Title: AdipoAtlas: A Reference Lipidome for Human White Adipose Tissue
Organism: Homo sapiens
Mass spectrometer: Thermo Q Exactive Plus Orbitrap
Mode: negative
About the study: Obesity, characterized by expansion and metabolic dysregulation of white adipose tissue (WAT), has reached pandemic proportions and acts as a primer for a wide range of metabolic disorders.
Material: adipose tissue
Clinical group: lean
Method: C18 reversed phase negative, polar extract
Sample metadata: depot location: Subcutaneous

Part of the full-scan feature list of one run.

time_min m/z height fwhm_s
10.18 467.390 1.7e5 10
10.18 187.942 1.4e5 13
10.18 488.419 9.2e4 7
10.18 512.393 4.2e4 9
10.19 411.206 4.5e5 12
10.19 479.194 3.2e5 15
10.19 349.236 2.2e5 13
10.19 417.223 2.1e5 11
10.19 724.646 1.8e5 8
10.19 469.390 1.7e5 10
10.19 389.176 1.1e5 12
10.19 485.211 9.8e4 14
10.19 379.147 7.1e4 11
10.19 794.609 6.2e4 9
10.19 204.124 5.7e4 27
10.19 536.169 5.1e4 13
10.19 541.307 5.0e4 9
10.20 547.181 2.2e5 16
10.20 381.174 1.3e5 10
10.20 506.360 8.4e4 9
10.20 128.035 6.8e4 16
10.20 381.145 6.1e4 11
10.20 647.457 4.8e4 8
10.20 165.019 4.4e4 15
10.21 116.928 5.5e5 3
10.21 504.363 2.3e5 10
10.21 893.773 2.2e5 9
10.21 400.148 1.2e5 11
10.21 531.382 1.0e5 10
10.21 117.019 1.0e5 19
10.21 171.066 9.4e4 26
10.21 161.936 4.5e4 12
10.21 892.777 4.3e4 9
10.22 100.933 9.4e5 12
10.22 136.863 8.2e5 301
10.22 468.386 6.3e5 10
10.22 180.973 4.7e5 6
10.22 615.169 2.0e5 17
10.22 646.427 1.7e5 10
10.22 587.313 9.0e4 8
